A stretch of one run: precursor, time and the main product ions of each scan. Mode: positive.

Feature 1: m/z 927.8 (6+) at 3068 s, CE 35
idx  m/z  abundance
1  780.2  21
2  812.9  39
3  858.9  28
4  868.0  27
5  880.9  20
6  882.2  32
7  889.1  23
8  891.0  44
9  900.7  19
10  903.8  38
11  905.9  21
12  908.7  21
13  909.5  100
14  911.5  23
15  914.5  18
16  968.5  30
17  1001.1  20
18  1090.5  25
19  1102.4  18
20  1144.2  19
21  1179.7  39
22  1201.3  43

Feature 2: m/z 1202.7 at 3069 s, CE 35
idx  m/z  abundance
1  627.7  15
2  783.1  12
3  941.7  11
4  1015.9  11
5  1045.7  25
6  1046.8  11
7  1070.7  17
8  1123.1  11
9  1130.6  13
10  1141.8  26
11  1142.8  17
12  1154.7  10
13  1155.3  11
14  1157.8  16
15  1158.6  13
16  1165.8  15
17  1166.9  11
18  1171.9  13
19  1183.8  86
20  1184.7  100
21  1185.7  18
22  1189.1  11

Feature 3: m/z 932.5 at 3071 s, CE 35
idx  m/z  abundance
1  653.5  14
2  698.6  11
3  741.6  23
4  795.7  17
5  817.9  28
6  818.9  13
7  845.0  12
8  868.7  12
9  872.8  25
10  875.5  12
11  888.0  12
12  888.7  21
13  894.0  13
14  895.9  22
15  896.6  16
16  902.5  37
17  903.8  12
18  905.0  16
19  912.0  21
20  913.9  100
21  914.7  98
22  915.5  53

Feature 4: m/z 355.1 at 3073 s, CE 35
idx  m/z  abundance
1  267.0  100
2  285.0  13
3  309.0  4
4  311.1  4
5  314.0  4
6  335.1  4
7  336.3  8
8  337.0  28
9  339.0  5

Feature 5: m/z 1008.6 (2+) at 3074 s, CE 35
idx  m/z  abundance
1  601.5  21
2  758.4  25
3  827.8  20
4  836.7  65
5  845.5  27
6  894.2  28
7  932.6  47
8  951.2  100
9  951.9  25
10  971.5  49
11  972.4  33
12  975.5  25
13  976.5  24
14  988.1  22
15  989.3  20
16  990.2  79
17  991.4  33
18  992.3  22
19  1045.6  53
20  1171.7  21
21  1201.9  51
22  1202.8  22

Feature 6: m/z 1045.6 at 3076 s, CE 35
idx  m/z  abundance
1  359.2  14
2  513.4  12
3  521.4  12
4  606.7  13
5  758.7  28
6  908.9  17
7  930.8  28
8  946.1  12
9  948.7  19
10  978.0  14
11  982.6  20
12  998.8  23
13  1001.8  44
14  1008.9  41
15  1009.8  16
16  1015.5  51
17  1020.1  12
18  1024.9  15
19  1026.2  23
20  1026.8  50
21  1027.7  100
22  1028.6  57

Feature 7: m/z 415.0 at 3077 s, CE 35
idx  m/z  abundance
1  300.9  6
2  321.0  7
3  325.4  4
4  327.1  100
5  329.0  3
6  344.6  12
7  355.8  5
8  369.3  7
9  370.5  7
10  371.2  6
11  372.4  5
12  373.6  12
13  378.3  5
14  379.0  7
15  386.1  5
16  387.3  6
17  395.1  9
18  396.3  29
19  397.0  68
20  398.0  8
21  399.0  4
22  414.8  10

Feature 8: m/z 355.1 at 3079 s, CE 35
idx  m/z  abundance
1  260.9  4
2  267.0  100
3  284.9  12
4  311.0  3
5  313.9  4
6  335.0  3
7  336.3  8
8  337.0  34
9  339.0  5
10  354.7  4

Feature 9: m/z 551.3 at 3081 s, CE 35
idx  m/z  abundance
1  252.2  7
2  437.2  15
3  438.2  5
4  457.0  17
5  458.0  5
6  462.5  7
7  463.4  5
8  491.5  9
9  492.1  8
10  504.9  6
11  506.1  9
12  507.2  11
13  509.7  6
14  513.0  6
15  515.1  16
16  516.2  6
17  523.2  11
18  531.0  12
19  532.1  16
20  533.0  100
21  534.3  49
22  551.2  6

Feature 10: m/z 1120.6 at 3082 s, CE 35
idx  m/z  abundance
1  747.3  15
2  761.4  22
3  779.3  18
4  793.4  20
5  935.0  16
6  982.6  21
7  988.1  16
8  991.4  26
9  1005.7  16
10  1007.5  65
11  1021.4  18
12  1075.0  37
13  1079.5  19
14  1084.9  15
15  1085.8  17
16  1092.5  57
17  1096.0  17
18  1098.5  21
19  1102.4  100
20  1103.0  15
21  1103.6  73
22  1105.1  19

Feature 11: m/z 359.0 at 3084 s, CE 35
idx  m/z  abundance
1  212.2  5
2  244.9  4
3  269.1  4
4  270.0  4
5  271.0  5
6  312.9  5
7  314.3  5
8  315.1  6
9  317.1  3
10  317.9  8
11  323.0  3
12  326.9  6
13  328.0  4
14  331.2  4
15  339.2  6
16  340.4  31
17  341.1  100
18  342.1  9
19  344.8  3
20  359.0  9

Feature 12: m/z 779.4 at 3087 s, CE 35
idx  m/z  abundance
1  480.2  19
2  514.3  16
3  551.3  32
4  647.4  21
5  649.2  12
6  664.5  53
7  665.3  23
8  666.3  41
9  690.4  15
10  715.1  12
11  720.0  13
12  732.9  16
13  734.2  15
14  735.0  14
15  742.5  13
16  743.3  29
17  744.3  21
18  751.6  24
19  758.7  17
20  760.9  100
21  761.8  75
22  762.6  60

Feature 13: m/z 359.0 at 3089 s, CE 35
idx  m/z  abundance
1  212.1  4
2  264.9  7
3  269.2  7
4  270.2  5
5  288.0  4
6  299.2  4
7  313.2  7
8  314.2  3
9  315.1  8
10  317.1  4
11  318.1  8
12  321.0  6
13  323.0  8
14  327.1  4
15  331.2  6
16  339.0  7
17  340.3  25
18  341.1  100
19  342.1  11
20  358.8  10

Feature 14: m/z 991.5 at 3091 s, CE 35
idx  m/z  abundance
1  664.2  20
2  777.5  16
3  805.7  14
4  860.6  13
5  874.6  12
6  876.7  31
7  878.6  69
8  892.7  16
9  929.5  12
10  931.4  22
11  934.8  12
12  945.0  14
13  946.0  20
14  947.8  13
15  955.0  13
16  956.6  20
17  959.6  16
18  960.4  12
19  963.4  100
20  972.6  21
21  973.5  91
22  974.6  97

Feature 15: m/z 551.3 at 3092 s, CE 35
idx  m/z  abundance
1  252.2  10
2  347.2  5
3  414.9  5
4  419.3  5
5  436.4  6
6  437.1  13
7  438.3  4
8  457.0  12
9  458.1  4
10  491.9  8
11  504.7  7
12  506.8  13
13  509.6  6
14  512.9  4
15  515.1  18
16  516.1  11
17  523.4  11
18  531.0  8
19  532.0  7
20  533.0  100
21  534.2  42
22  551.1  5

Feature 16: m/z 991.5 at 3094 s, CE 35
idx  m/z  abundance
1  551.3  13
2  748.4  8
3  777.5  12
4  805.5  17
5  854.5  16
6  861.6  8
7  862.8  10
8  876.9  11
9  877.9  26
10  878.6  67
11  892.6  12
12  944.9  10
13  945.7  14
14  946.8  22
15  947.6  12
16  954.4  14
17  955.2  10
18  956.7  16
19  963.5  55
20  973.0  100
21  973.8  62
22  974.6  61

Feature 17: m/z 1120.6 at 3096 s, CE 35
idx  m/z  abundance
1  647.5  13
2  878.5  18
3  892.5  12
4  923.6  12
5  959.5  21
6  974.8  13
7  991.7  24
8  1005.6  19
9  1007.6  81
10  1013.7  14
11  1021.4  19
12  1067.2  12
13  1075.6  20
14  1083.9  13
15  1085.8  12
16  1092.4  49
17  1098.8  16
18  1101.6  45
19  1102.4  56
20  1103.1  100
21  1103.9  28
22  1106.6  17

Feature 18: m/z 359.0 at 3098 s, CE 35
idx  m/z  abundance
1  212.1  5
2  245.1  4
3  269.0  6
4  270.0  5
5  313.2  5
6  314.4  5
7  315.2  4
8  317.9  7
9  323.0  4
10  327.0  5
11  330.3  4
12  331.3  5
13  339.0  12
14  340.4  26
15  341.1  100
16  342.1  9
17  358.8  12

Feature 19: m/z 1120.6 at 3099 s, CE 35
idx  m/z  abundance
1  821.6  22
2  860.6  18
3  878.5  23
4  941.8  17
5  947.8  17
6  959.5  18
7  962.2  18
8  970.0  17
9  983.5  33
10  984.2  20
11  991.9  29
12  1007.6  64
13  1021.6  19
14  1039.9  23
15  1047.3  17
16  1049.0  47
17  1075.0  21
18  1085.4  25
19  1092.6  37
20  1101.7  67
21  1102.6  100
22  1103.7  86

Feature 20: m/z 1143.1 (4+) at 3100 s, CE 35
idx  m/z  abundance
1  837.0  92
2  954.0  36
3  1046.1  32
4  1075.8  40
5  1106.0  49
6  1108.7  32
7  1109.8  37
8  1111.4  35
9  1122.3  72
10  1124.6  100
11  1125.5  52
12  1168.9  47
13  1202.0  55
14  1213.3  100
15  1230.3  32
16  1251.8  44
17  1391.2  69
18  1392.9  38
19  1429.0  41
20  1437.3  51
21  1438.1  51
22  1678.8  35

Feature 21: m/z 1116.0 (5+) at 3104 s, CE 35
idx  m/z  abundance
1  812.8  27
2  932.5  28
3  964.5  21
4  1043.5  25
5  1054.0  24
6  1074.5  23
7  1079.5  23
8  1081.2  25
9  1096.0  36
10  1097.2  54
11  1098.5  45
12  1099.8  100
13  1103.4  80
14  1143.3  26
15  1166.1  25
16  1175.5  34
17  1200.1  49
18  1201.7  40
19  1213.0  52
20  1230.0  39
21  1256.9  49
22  1294.5  32

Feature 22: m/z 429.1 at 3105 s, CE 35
idx  m/z  abundance
1  297.2  4
2  315.1  4
3  334.9  16
4  341.0  100
5  343.0  4
6  357.3  5
7  358.5  9
8  359.1  6
9  368.9  4
10  369.8  10
11  385.1  14
12  388.1  6
13  393.1  14
14  399.1  4
15  400.2  6
16  401.2  5
17  408.3  5
18  409.1  5
19  410.2  30
20  411.0  82
21  412.0  8
22  429.1  6

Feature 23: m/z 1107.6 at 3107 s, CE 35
idx  m/z  abundance
1  881.1  32
2  897.4  41
3  904.0  35
4  932.5  48
5  953.2  36
6  956.1  45
7  959.2  46
8  992.6  28
9  1022.5  33
10  1046.8  30
11  1051.0  30
12  1063.3  35
13  1064.0  36
14  1067.2  46
15  1068.6  57
16  1070.0  49
17  1080.6  35
18  1085.2  70
19  1087.1  31
20  1088.5  38
21  1089.3  100
22  1090.7  36

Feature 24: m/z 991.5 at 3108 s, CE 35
idx  m/z  abundance
1  660.6  11
2  664.1  14
3  711.2  12
4  763.8  10
5  805.6  13
6  860.5  26
7  861.4  17
8  877.3  36
9  878.5  65
10  892.5  20
11  931.4  16
12  944.6  13
13  946.4  10
14  955.0  24
15  956.5  19
16  962.9  15
17  963.6  52
18  967.4  15
19  969.2  10
20  972.8  52
21  973.7  100
22  974.6  83

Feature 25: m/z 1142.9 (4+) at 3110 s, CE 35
idx  m/z  abundance
1  634.4  29
2  758.7  33
3  898.0  31
4  932.7  27
5  943.3  29
6  954.0  30
7  1028.3  100
8  1078.9  32
9  1106.1  39
10  1107.1  47
11  1111.2  60
12  1123.9  54
13  1124.6  40
14  1125.4  26
15  1126.9  62
16  1128.4  31
17  1251.7  30
18  1265.3  32
19  1300.0  62
20  1340.6  30
21  1374.8  30
22  1437.5  34

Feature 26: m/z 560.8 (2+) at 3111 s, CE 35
idx  m/z  abundance
1  445.8  13
2  447.1  12
3  466.2  13
4  467.0  15
5  476.3  7
6  500.5  11
7  501.2  9
8  502.1  11
9  514.1  6
10  515.1  12
11  516.0  15
12  517.0  16
13  518.3  10
14  519.3  7
15  522.2  7
16  523.9  12
17  525.0  26
18  533.1  5
19  540.0  15
20  541.0  14
21  542.2  100
22  543.1  79

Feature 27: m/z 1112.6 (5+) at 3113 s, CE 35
idx  m/z  abundance
1  836.9  39
2  932.5  30
3  958.7  84
4  959.5  75
5  1053.4  80
6  1094.8  100
7  1171.6  54
8  1192.4  40
9  1196.3  95
10  1201.7  65
11  1224.9  86
12  1225.6  34
13  1251.7  29
14  1253.2  29
15  1253.9  53
16  1265.9  40
17  1281.9  44
18  1332.1  39
19  1338.1  29
20  1343.6  37
21  1437.4  62
22  1438.3  49

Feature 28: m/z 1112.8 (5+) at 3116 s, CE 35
idx  m/z  abundance
1  836.9  29
2  958.9  33
3  959.5  46
4  1045.8  42
5  1052.9  52
6  1053.7  48
7  1092.2  29
8  1094.5  50
9  1171.4  66
10  1196.2  42
11  1197.2  84
12  1201.7  48
13  1220.7  51
14  1221.5  59
15  1224.9  100
16  1225.7  41
17  1252.8  38
18  1316.3  38
19  1335.1  38
20  1344.0  53
21  1437.7  38
22  1438.7  52

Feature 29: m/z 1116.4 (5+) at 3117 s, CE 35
idx  m/z  abundance
1  836.7  21
2  959.0  26
3  964.4  30
4  1045.5  16
5  1046.6  17
6  1056.7  25
7  1080.0  23
8  1097.5  31
9  1098.3  48
10  1099.3  28
11  1100.4  27
12  1103.2  100
13  1104.0  23
14  1171.3  18
15  1179.5  40
16  1213.1  20
17  1228.8  37
18  1229.7  48
19  1270.3  18
20  1330.6  17
21  1343.8  22
22  1385.7  17

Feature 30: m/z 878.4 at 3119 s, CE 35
idx  m/z  abundance
1  551.4  11
2  650.3  7
3  651.3  8
4  664.5  12
5  666.3  9
6  741.4  11
7  761.5  12
8  763.6  14
9  764.7  15
10  765.4  51
11  779.6  18
12  818.8  11
13  831.7  10
14  833.5  21
15  841.7  10
16  843.5  16
17  849.9  19
18  850.6  45
19  858.0  8
20  859.4  17
21  860.4  100
22  861.5  93

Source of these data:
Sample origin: Homo sapiens
MS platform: Thermo LTQ XL
Fraction: gel slice 13
Treatment: exercise on treadmill
Material: sweat
Method: gel loaded with 175ug_Peptide
Run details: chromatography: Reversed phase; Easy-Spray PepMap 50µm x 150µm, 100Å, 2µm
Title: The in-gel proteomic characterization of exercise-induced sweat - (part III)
